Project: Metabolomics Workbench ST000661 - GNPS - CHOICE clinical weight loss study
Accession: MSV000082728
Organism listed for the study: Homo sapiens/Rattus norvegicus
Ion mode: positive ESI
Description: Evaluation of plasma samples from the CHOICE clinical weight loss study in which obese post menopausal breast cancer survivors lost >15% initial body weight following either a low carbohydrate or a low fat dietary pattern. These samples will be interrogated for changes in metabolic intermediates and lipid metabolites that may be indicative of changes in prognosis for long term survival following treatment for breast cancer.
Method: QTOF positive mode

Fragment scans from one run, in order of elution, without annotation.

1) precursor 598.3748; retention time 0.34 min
Peak m/z: 73.0320, 87.0465, 89.0615, 124.0821, 133.0863, 177.1115, 221.1374, 594.1190, 596.1265, 598.3757
rel. int.: 16, 14, 54, 14, 86, 73, 28, 23, 13, 100

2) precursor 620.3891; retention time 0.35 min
Peak m/z: 87.0467, 89.0610, 124.0811, 133.0857, 177.1125, 221.1386, 265.1637, 616.1303, 616.9892, 620.3904
rel. int.: 10, 34, 11, 68, 38, 24, 12, 11, 11, 100

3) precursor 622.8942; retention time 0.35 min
Peak m/z: 87.0463, 89.0612, 124.0814, 133.0862, 177.1118, 221.1375, 267.1715, 619.8954, 620.0571, 622.8922
rel. int.: 16, 62, 16, 100, 65, 38, 19, 33, 25, 41

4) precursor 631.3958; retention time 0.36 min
Peak m/z: 87.0463, 89.0613, 124.0808, 133.0864, 177.1126, 221.1384, 265.1640, 627.1384, 629.1438, 631.3950
rel. int.: 17, 64, 17, 100, 71, 34, 16, 16, 15, 92

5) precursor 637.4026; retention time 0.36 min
Peak m/z: 87.0464, 89.0615, 124.0817, 133.0861, 177.1122, 221.1397, 267.1694, 634.6854, 634.8305, 637.4024
rel. int.: 14, 65, 19, 100, 74, 37, 19, 14, 16, 59

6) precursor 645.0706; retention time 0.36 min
Peak m/z: 87.0459, 89.0619, 133.0860, 177.1123, 221.1377, 265.1645, 267.1718, 639.3901, 642.0718, 645.0680
rel. int.: 13, 47, 69, 50, 24, 12, 17, 15, 24, 100

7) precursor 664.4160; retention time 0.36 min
Peak m/z: 87.0454, 89.0615, 133.0862, 177.1121, 199.1265, 221.1383, 397.2411, 661.0142, 662.6073, 664.4153
rel. int.: 9, 25, 47, 41, 9, 20, 8, 14, 8, 100

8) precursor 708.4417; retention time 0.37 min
Peak m/z: 73.0307, 89.0617, 124.0808, 133.0861, 177.1119, 199.1251, 221.1385, 265.1652, 267.1722, 708.4413
rel. int.: 8, 22, 8, 36, 31, 9, 15, 8, 9, 100

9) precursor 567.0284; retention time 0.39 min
Peak m/z: 89.0616, 133.0862, 155.1001, 177.1125, 221.1393, 265.1659, 555.6743, 561.3540, 562.6047, 567.0298
rel. int.: 26, 33, 7, 25, 13, 7, 9, 49, 10, 100

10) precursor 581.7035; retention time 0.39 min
Peak m/z: 89.0619, 133.0865, 177.1126, 221.1386, 309.1899, 353.2178, 397.2445, 570.3530, 576.0280, 581.7038
rel. int.: 20, 43, 23, 13, 5, 5, 5, 8, 35, 100

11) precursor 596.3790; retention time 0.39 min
Peak m/z: 89.0616, 133.0863, 177.1113, 199.1251, 221.1379, 265.1659, 585.0260, 590.7032, 591.3729, 596.3792
rel. int.: 17, 28, 20, 5, 11, 5, 5, 39, 4, 100

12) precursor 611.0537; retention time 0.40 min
Peak m/z: 89.0615, 133.0866, 177.1121, 221.1378, 265.1660, 267.1711, 599.7053, 605.3779, 606.6312, 611.0552
rel. int.: 18, 31, 25, 13, 6, 6, 8, 31, 7, 100

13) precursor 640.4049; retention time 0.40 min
Peak m/z: 89.0618, 133.0861, 177.1119, 199.1251, 221.1382, 267.1720, 353.2207, 629.0576, 634.7299, 640.4065
rel. int.: 17, 37, 19, 5, 10, 6, 5, 7, 23, 100

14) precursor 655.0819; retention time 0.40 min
Peak m/z: 89.0614, 133.0862, 177.1114, 221.1381, 265.1630, 267.1688, 353.2196, 649.4047, 650.6524, 655.0807
rel. int.: 23, 36, 29, 12, 8, 11, 5, 34, 7, 100

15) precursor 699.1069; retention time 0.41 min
Peak m/z: 89.0614, 133.0862, 177.1112, 199.1256, 221.1362, 267.1705, 353.2184, 693.4332, 694.6889, 699.1086
rel. int.: 13, 24, 19, 5, 7, 10, 5, 18, 4, 100

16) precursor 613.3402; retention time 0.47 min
Peak m/z: 89.0613, 133.0870, 284.9705, 433.0004, 448.9789, 449.0323, 449.0817, 530.9807, 586.3785, 613.3352
rel. int.: 4, 3, 6, 2, 6, 2, 2, 6, 2, 100

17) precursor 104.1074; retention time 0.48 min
Peak m/z: 58.0682, 59.0757, 59.0832, 60.0843, 104.1090
rel. int.: 27, 2, 2, 47, 100

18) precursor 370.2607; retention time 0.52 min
Peak m/z: 271.2058, 291.1962, 299.2014, 310.1689, 310.2183, 317.2118, 329.1694, 335.2200, 335.2582, 353.2321
rel. int.: 26, 38, 71, 28, 47, 100, 32, 65, 29, 37

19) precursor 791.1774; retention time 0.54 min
Peak m/z: 89.0614, 133.0854, 177.1133, 221.1368, 267.1685, 277.2199, 605.5445, 785.5002, 786.7543, 791.1771
rel. int.: 4, 7, 6, 3, 5, 3, 4, 10, 7, 100

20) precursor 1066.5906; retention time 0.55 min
Peak m/z: 177.1117, 219.1723, 221.1363, 277.2171, 1036.6017, 1037.1700, 1045.6002, 1045.6667, 1063.1752, 1066.5996
rel. int.: 1, 2, 1, 1, 1, 2, 1, 5, 2, 100

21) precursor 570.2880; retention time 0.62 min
Peak m/z: 116.9683, 134.9786, 195.0361, 376.2585, 570.2869
rel. int.: 13, 3, 100, 2, 61

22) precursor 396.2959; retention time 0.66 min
Peak m/z: 209.1291, 218.1293, 275.1757, 292.2010, 293.1867, 302.1858, 376.2600, 378.2642, 379.2673, 396.2952
rel. int.: 6, 3, 8, 11, 8, 14, 26, 10, 100, 14

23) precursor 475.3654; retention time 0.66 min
Peak m/z: 59.0625, 100.1141, 195.0371, 293.1892, 376.2595, 397.1735, 415.2104, 416.2124, 433.2190, 475.3627
rel. int.: 4, 10, 4, 4, 78, 5, 27, 3, 4, 100

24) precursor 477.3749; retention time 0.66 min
Peak m/z: 102.1286, 195.0350, 376.2580, 377.2644, 378.2635, 417.1521, 417.1947, 417.2114, 460.3064, 477.3767
rel. int.: 29, 3, 30, 3, 5, 2, 6, 9, 5, 100

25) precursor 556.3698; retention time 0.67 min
Peak m/z: 89.0612, 121.0637, 133.0870, 177.1132, 221.1368, 233.1902, 277.2161, 513.3419, 550.6974, 556.3704
rel. int.: 9, 5, 13, 9, 7, 6, 11, 4, 29, 100

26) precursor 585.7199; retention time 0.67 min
Peak m/z: 89.0611, 133.0876, 175.0957, 177.1119, 210.1632, 233.1913, 277.2181, 323.7327, 580.0472, 585.7225
rel. int.: 9, 16, 9, 11, 4, 10, 13, 5, 31, 100

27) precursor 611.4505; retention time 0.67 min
Peak m/z: 133.0866, 177.1141, 195.0401, 196.0452, 219.1739, 376.2583, 376.2937, 551.2622, 605.7260, 611.4520
rel. int.: 4, 4, 3, 4, 36, 54, 3, 2, 3, 100

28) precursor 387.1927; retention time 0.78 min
Peak m/z: 83.0498, 175.0148, 195.0361, 227.0445, 231.0777, 275.0681, 331.1306, 387.1931
rel. int.: 3, 36, 3, 4, 5, 11, 100, 83

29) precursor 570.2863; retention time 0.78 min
Peak m/z: 116.9684, 134.9778, 195.0356, 570.2872
rel. int.: 12, 2, 100, 69

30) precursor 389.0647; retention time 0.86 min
Peak m/z: 116.9688, 134.9791, 152.9886, 195.0358, 371.0546, 389.0656
rel. int.: 35, 6, 3, 100, 15, 6

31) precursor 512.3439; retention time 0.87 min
Peak m/z: 133.0855, 233.1943, 317.2145, 332.1400, 333.1338, 439.1413, 453.1721, 495.1932, 506.6629, 512.3390
rel. int.: 20, 21, 18, 28, 25, 29, 68, 100, 19, 69

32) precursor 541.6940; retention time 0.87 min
Peak m/z: 89.0609, 121.0667, 133.0861, 177.1113, 233.1906, 277.2146, 353.2134, 536.0192, 536.0441, 541.6974
rel. int.: 11, 9, 19, 11, 15, 8, 7, 44, 18, 100

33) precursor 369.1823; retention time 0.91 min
Peak m/z: 83.0534, 121.0629, 175.0136, 193.0835, 257.0588, 313.1216, 313.1511, 351.2003, 351.2987, 369.1805
rel. int.: 17, 4, 8, 5, 16, 100, 6, 5, 11, 63

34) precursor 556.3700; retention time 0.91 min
Peak m/z: 89.0618, 133.0855, 165.0925, 177.1128, 233.1868, 265.1650, 277.2156, 483.1815, 550.6956, 556.3710
rel. int.: 10, 15, 7, 12, 7, 6, 10, 8, 33, 100

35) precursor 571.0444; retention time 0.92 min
Peak m/z: 89.0614, 121.0656, 133.0862, 177.1120, 199.1272, 233.1874, 277.2133, 527.9958, 565.3684, 571.0452
rel. int.: 12, 6, 15, 12, 7, 5, 8, 6, 29, 100

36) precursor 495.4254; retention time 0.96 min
Peak m/z: 59.0667, 121.0633, 240.2354, 301.2819, 322.0322, 437.3710, 453.1707, 454.1935, 486.8238, 495.4238
rel. int.: 12, 5, 6, 17, 6, 43, 17, 5, 22, 100

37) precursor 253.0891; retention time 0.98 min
Peak m/z: 59.0645, 114.9532, 116.9685, 134.9788, 152.9890, 195.0365, 217.1930, 253.0899
rel. int.: 48, 3, 82, 6, 3, 100, 2, 9

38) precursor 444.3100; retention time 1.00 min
Peak m/z: 119.0486, 136.0747, 147.0449, 151.1523, 165.0563, 182.0817, 362.3257, 364.3343, 398.2988, 444.3133
rel. int.: 6, 64, 7, 5, 42, 76, 6, 6, 10, 100

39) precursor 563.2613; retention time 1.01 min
Peak m/z: 59.0655, 116.9665, 195.0334, 369.0368, 369.0547, 369.2308, 371.0479, 545.1320, 563.2631
rel. int.: 22, 8, 60, 21, 22, 6, 19, 15, 100

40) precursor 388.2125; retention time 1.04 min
Peak m/z: 116.9677, 163.0763, 175.0142, 195.0325, 214.9581, 305.0907, 315.1358, 370.2383, 371.1981, 388.2148
rel. int.: 5, 20, 18, 8, 5, 9, 44, 7, 100, 52

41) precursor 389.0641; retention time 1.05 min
Peak m/z: 116.9688, 134.9790, 152.9898, 195.0364, 371.0551, 389.0652
rel. int.: 31, 5, 2, 100, 20, 5

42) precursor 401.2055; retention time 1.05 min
Peak m/z: 59.0642, 59.0758, 59.0907, 116.9681, 195.0309, 239.1337, 240.1316, 300.1535, 341.0952, 382.9519
rel. int.: 100, 15, 3, 22, 6, 18, 4, 16, 21, 9

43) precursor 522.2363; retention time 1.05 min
Peak m/z: 147.1154, 260.9927, 337.0213, 337.2850, 385.1690, 393.0883, 449.1497, 505.2131, 505.2377, 522.2433
rel. int.: 4, 6, 20, 9, 4, 47, 100, 8, 6, 21

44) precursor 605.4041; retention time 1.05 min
Peak m/z: 89.0600, 133.0850, 217.0152, 221.1387, 277.2151, 411.0418, 489.1048, 489.1340, 596.8976, 605.4037
rel. int.: 9, 6, 7, 4, 4, 5, 6, 5, 17, 100

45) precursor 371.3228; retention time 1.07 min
Peak m/z: 116.9686, 175.0145, 195.0361, 268.2629, 289.1487, 315.1364, 329.0089, 335.2988, 353.0550, 371.3215
rel. int.: 60, 25, 100, 98, 12, 64, 37, 25, 12, 37

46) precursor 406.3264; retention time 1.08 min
Peak m/z: 128.0867, 171.1178, 195.0408, 332.2245, 344.2303, 350.0999, 365.1388, 376.2159, 388.2704, 389.2661
rel. int.: 39, 27, 100, 87, 63, 64, 91, 26, 54, 27

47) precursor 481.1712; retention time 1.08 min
Peak m/z: 181.0241, 195.0387, 195.0499, 421.2275, 421.2594, 423.7646, 425.1102, 425.1340, 481.1752
rel. int.: 7, 26, 5, 10, 10, 10, 61, 7, 100

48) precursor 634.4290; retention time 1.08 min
Peak m/z: 89.0574, 133.0873, 177.1087, 221.1370, 355.0018, 599.3952, 625.9083, 625.9401, 634.4254
rel. int.: 4, 3, 4, 6, 4, 10, 8, 10, 100

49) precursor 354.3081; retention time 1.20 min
Peak m/z: 59.0642, 253.1488, 271.9373, 294.1281, 294.2624, 312.2027, 336.3001, 337.2309, 337.2856, 354.3048
rel. int.: 51, 46, 11, 8, 11, 10, 25, 9, 10, 100

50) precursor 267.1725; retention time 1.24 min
Peak m/z: 80.9755, 95.0869, 98.9855, 155.0464, 211.1110, 225.1279, 249.2283, 267.1722
rel. int.: 6, 2, 100, 29, 19, 3, 2, 22

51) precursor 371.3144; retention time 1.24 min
Peak m/z: 116.9691, 195.0354, 232.9793, 268.9520, 286.9581, 310.9978, 329.0070, 335.2968, 335.3130, 336.3031
rel. int.: 62, 100, 8, 17, 9, 16, 29, 8, 9, 8

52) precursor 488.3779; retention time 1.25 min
Peak m/z: 89.0623, 121.0650, 133.0873, 165.0912, 177.1118, 209.1173, 233.1903, 277.2169, 359.2061, 471.3314
rel. int.: 7, 8, 11, 8, 4, 4, 9, 19, 47, 100

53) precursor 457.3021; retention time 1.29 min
Peak m/z: 59.0655, 150.0566, 292.9995, 314.9796, 337.2094, 397.2773, 412.2877, 413.0427, 428.0512, 457.3033
rel. int.: 47, 3, 5, 7, 4, 5, 9, 5, 16, 100

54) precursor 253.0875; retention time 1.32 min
Peak m/z: 59.0644, 88.9392, 114.9539, 116.9684, 134.9780, 152.9874, 195.0360, 253.0905
rel. int.: 43, 3, 4, 78, 5, 3, 100, 5

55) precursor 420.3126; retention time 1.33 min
Peak m/z: 110.0725, 136.0760, 156.0759, 165.0547, 182.0788, 195.0344, 348.3106, 379.1635, 385.2328, 420.3168
rel. int.: 10, 23, 9, 8, 28, 8, 10, 11, 7, 100

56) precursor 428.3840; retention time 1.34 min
Peak m/z: 59.0648, 135.1150, 137.1377, 195.0358, 267.1643, 358.2852, 410.3408, 428.3839
rel. int.: 60, 2, 7, 15, 3, 12, 13, 100

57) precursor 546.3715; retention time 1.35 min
Peak m/z: 86.0985, 104.1121, 125.0009, 127.0020, 184.0733, 185.0762, 186.0786, 528.3347, 528.3698, 537.8598
rel. int.: 5, 6, 5, 5, 100, 38, 30, 17, 5, 8

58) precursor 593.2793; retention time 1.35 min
Peak m/z: 116.9678, 134.9770, 195.0357, 299.1615, 399.2534, 534.2639, 593.2869
rel. int.: 13, 2, 100, 9, 26, 14, 41

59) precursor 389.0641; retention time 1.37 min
Peak m/z: 116.9686, 134.9789, 152.9896, 195.0365, 371.0549, 389.0633
rel. int.: 36, 5, 2, 100, 15, 4

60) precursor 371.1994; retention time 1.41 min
Peak m/z: 116.9687, 134.9757, 159.0203, 195.0356, 215.0809, 268.9473, 311.0016, 329.0060, 353.0376, 371.1975
rel. int.: 51, 8, 27, 90, 10, 11, 12, 27, 7, 100

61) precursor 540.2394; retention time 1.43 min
Peak m/z: 192.9587, 343.1933, 411.0871, 423.1639, 466.1981, 479.1861, 497.2018, 540.2371
rel. int.: 6, 13, 2, 2, 2, 100, 3, 40

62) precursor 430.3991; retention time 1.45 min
Peak m/z: 59.0644, 85.0303, 166.0868, 195.0367, 236.1382, 267.1734, 328.1886, 413.3164, 415.2401, 430.3986
rel. int.: 59, 2, 5, 2, 3, 2, 2, 3, 4, 100

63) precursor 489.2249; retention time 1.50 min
Peak m/z: 59.0628, 59.0703, 116.9667, 195.0355, 249.1159, 295.1725, 429.1311, 429.1676
rel. int.: 95, 72, 13, 84, 38, 21, 100, 75

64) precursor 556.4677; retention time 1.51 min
Peak m/z: 173.1529, 184.0771, 214.1437, 268.1657, 275.1938, 282.2779, 362.2861, 415.2676, 496.1090, 539.4183
rel. int.: 17, 20, 44, 19, 21, 76, 66, 35, 19, 100

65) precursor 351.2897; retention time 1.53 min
Peak m/z: 121.0966, 149.0265, 235.2037, 251.1862, 268.1692, 269.1715, 292.2103, 333.2851, 334.3090, 351.2878
rel. int.: 16, 8, 38, 48, 21, 52, 14, 17, 12, 100

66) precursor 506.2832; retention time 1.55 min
Peak m/z: 184.0728, 249.1117, 364.3179, 365.2693, 365.2996, 446.2097, 455.1911, 488.2516, 489.2225, 506.2831
rel. int.: 14, 5, 3, 100, 6, 8, 7, 3, 6, 46

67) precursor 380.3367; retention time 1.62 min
Peak m/z: 57.0735, 71.0891, 89.0610, 99.1173, 133.0861, 177.1124, 195.1217, 363.3102, 380.3322
rel. int.: 3, 4, 6, 2, 5, 3, 19, 100, 27

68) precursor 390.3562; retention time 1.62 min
Peak m/z: 116.9689, 117.9725, 120.1030, 134.9815, 195.0356, 196.0406, 267.1603, 349.1671, 372.0588, 390.3584
rel. int.: 25, 7, 4, 6, 46, 39, 13, 9, 17, 100

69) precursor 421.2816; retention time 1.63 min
Peak m/z: 129.0194, 139.0068, 155.0102, 157.0124, 183.0405, 386.2519, 403.2786, 404.2459, 404.2633, 421.2863
rel. int.: 10, 9, 20, 10, 18, 24, 100, 18, 29, 100

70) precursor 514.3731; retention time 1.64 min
Peak m/z: 97.0726, 195.0396, 207.2117, 339.2898, 365.2824, 433.1517, 497.1612, 514.3702
rel. int.: 6, 4, 7, 31, 6, 19, 20, 100

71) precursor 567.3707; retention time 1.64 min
Peak m/z: 195.0405, 217.0155, 371.0449, 372.0517, 373.0604, 373.2013, 373.2740, 506.1989, 507.1292, 567.3628
rel. int.: 8, 8, 5, 11, 3, 4, 19, 17, 4, 100

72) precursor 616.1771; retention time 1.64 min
Peak m/z: 513.1908, 557.1620, 557.1801, 616.1774
rel. int.: 7, 10, 6, 100

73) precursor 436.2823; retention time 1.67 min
Peak m/z: 69.0510, 99.0473, 184.0450, 184.0717, 264.2687, 264.2899, 317.1777, 394.1937, 395.1676, 436.2815
rel. int.: 2, 1, 1, 1, 15, 4, 7, 3, 4, 100

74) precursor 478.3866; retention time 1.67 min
Peak m/z: 124.9994, 166.0802, 183.0431, 229.0010, 337.2860, 425.3423, 436.1664, 442.3631, 460.3830, 478.3891
rel. int.: 30, 19, 22, 22, 37, 30, 77, 20, 22, 100

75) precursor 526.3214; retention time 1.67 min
Peak m/z: 104.1085, 184.0738, 185.0827, 186.0709, 203.0061, 425.1508, 467.2546, 467.2985, 509.3980, 526.3227
rel. int.: 11, 6, 4, 4, 5, 10, 34, 3, 13, 100

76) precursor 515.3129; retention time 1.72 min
Peak m/z: 104.1078, 162.9465, 313.2730, 419.2571, 431.1813, 478.2624, 478.3279, 485.7713, 513.6885, 515.3112
rel. int.: 13, 4, 4, 3, 4, 4, 17, 5, 3, 100

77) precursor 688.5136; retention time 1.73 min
Peak m/z: 89.0611, 133.0844, 184.0703, 221.1348, 257.2454, 496.3296, 496.3444, 503.3077, 671.4929, 688.5188
rel. int.: 3, 2, 7, 4, 4, 6, 5, 4, 24, 100

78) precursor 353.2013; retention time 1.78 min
Peak m/z: 146.8731, 148.8894, 232.9827, 250.9935, 293.0032, 293.1792, 294.0192, 294.1815, 311.1884, 335.2918
rel. int.: 5, 4, 30, 2, 10, 100, 2, 4, 7, 2

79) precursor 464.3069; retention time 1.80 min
Peak m/z: 195.0374, 292.2934, 308.2981, 310.3002, 363.1808, 384.3171, 431.1003, 446.1936, 446.2854, 464.3055
rel. int.: 6, 5, 6, 8, 4, 17, 3, 3, 14, 100

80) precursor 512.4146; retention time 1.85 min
Peak m/z: 89.0618, 133.0875, 184.0728, 185.0779, 186.0775, 258.1092, 344.1961, 480.3451, 495.3901, 512.4141
rel. int.: 7, 7, 40, 14, 10, 8, 9, 16, 45, 100

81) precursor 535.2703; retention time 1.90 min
Peak m/z: 59.0636, 195.0347, 327.2892, 343.1962, 377.0942, 475.2022, 475.2842, 476.2926, 517.3475, 535.2732
rel. int.: 20, 5, 6, 14, 8, 17, 9, 9, 18, 100

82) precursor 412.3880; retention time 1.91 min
Peak m/z: 59.0637, 217.0176, 218.0195, 260.1504, 343.1911, 344.2036, 352.1837, 395.2080, 395.3170, 412.3840
rel. int.: 38, 100, 100, 10, 19, 22, 21, 10, 13, 45

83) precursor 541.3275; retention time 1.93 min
Peak m/z: 104.1089, 184.0723, 219.1700, 321.2043, 457.2066, 483.3596, 504.3477, 511.7949, 539.6121, 541.3283
rel. int.: 13, 10, 5, 4, 5, 6, 9, 4, 4, 100

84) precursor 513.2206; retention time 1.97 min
Peak m/z: 146.8749, 148.8895, 232.9825, 250.9947, 319.1936, 337.2084, 393.1072, 443.2576, 457.1516, 513.2221
rel. int.: 1, 3, 21, 2, 17, 1, 1, 2, 32, 100

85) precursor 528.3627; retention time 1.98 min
Peak m/z: 104.1075, 319.1974, 334.1695, 339.2897, 424.2873, 425.2616, 468.2737, 469.2874, 487.1685, 528.3604
rel. int.: 5, 3, 5, 4, 3, 5, 12, 47, 3, 100

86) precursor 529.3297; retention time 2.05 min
Peak m/z: 104.1088, 433.2020, 445.2082, 469.2724, 470.2732, 489.2246, 492.2735, 492.3437, 527.6571, 529.3298
rel. int.: 12, 5, 4, 2, 6, 2, 4, 17, 2, 100

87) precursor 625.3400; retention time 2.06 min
Peak m/z: 217.0177, 431.3131, 625.3384
rel. int.: 39, 100, 61

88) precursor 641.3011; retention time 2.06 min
Peak m/z: 232.9854, 233.0139, 250.9932, 431.3138, 447.2842, 447.3112, 597.3235, 623.2897, 623.3002, 641.3040
rel. int.: 29, 6, 3, 5, 14, 5, 12, 2, 2, 100

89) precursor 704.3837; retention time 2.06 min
Peak m/z: 184.0736, 492.3457, 510.3549, 704.3827
rel. int.: 10, 6, 100, 15

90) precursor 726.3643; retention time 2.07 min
Peak m/z: 445.9988, 473.2641, 510.3348, 510.3492, 532.3386
rel. int.: 5, 30, 3, 9, 100

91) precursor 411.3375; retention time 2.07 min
Peak m/z: 149.0242, 151.0739, 153.0781, 177.0888, 178.0932, 217.0182, 238.1543, 323.2459, 370.2149, 411.3387
rel. int.: 5, 6, 4, 4, 4, 100, 4, 7, 6, 50

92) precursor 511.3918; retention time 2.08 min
Peak m/z: 86.0987, 104.1085, 105.1114, 125.0009, 184.0734, 185.0763, 328.2916, 434.2762, 493.3467, 509.7429
rel. int.: 4, 25, 6, 7, 100, 29, 6, 2, 45, 6

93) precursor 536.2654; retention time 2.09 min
Peak m/z: 124.9991, 161.9649, 184.0728, 185.0720, 328.3033, 359.1624, 415.1904, 433.2046, 476.2405, 536.2686
rel. int.: 5, 7, 47, 7, 6, 9, 69, 25, 100, 28

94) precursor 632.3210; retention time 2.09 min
Peak m/z: 116.9687, 134.9770, 195.0363, 359.1718, 438.2975, 573.1443, 614.1628, 614.3383, 630.3195, 632.3285
rel. int.: 11, 3, 100, 3, 40, 5, 11, 4, 3, 58

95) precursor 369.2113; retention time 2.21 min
Peak m/z: 56.9686, 59.0653, 119.0156, 131.0809, 133.0310, 219.0687, 309.0446, 369.2104
rel. int.: 1, 1, 1, 2, 1, 4, 3, 100

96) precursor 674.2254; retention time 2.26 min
Peak m/z: 545.8270, 557.1585, 594.1608, 614.1813, 616.1763, 632.1685, 633.1682, 633.4261, 638.1570, 674.2157
rel. int.: 14, 7, 3, 73, 100, 3, 5, 7, 14, 41

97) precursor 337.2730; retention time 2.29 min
Peak m/z: 67.0559, 277.0251, 279.0981, 295.1914, 296.1974, 314.2088, 319.1993, 337.2747
rel. int.: 2, 2, 2, 15, 100, 12, 5, 61

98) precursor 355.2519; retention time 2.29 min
Peak m/z: 245.2258, 263.2380, 295.1942, 296.1981, 313.2042, 337.2739
rel. int.: 6, 12, 100, 7, 9, 10

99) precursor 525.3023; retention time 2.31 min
Peak m/z: 86.0984, 125.0004, 184.0733, 185.0758, 507.3629
rel. int.: 2, 4, 100, 28, 9

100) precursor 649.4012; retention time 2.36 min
Peak m/z: 319.1932, 337.2061, 393.2316, 545.1633, 589.2026, 589.3650, 640.2186, 647.3446, 649.4021
rel. int.: 13, 1, 3, 1, 1, 1, 1, 1, 100
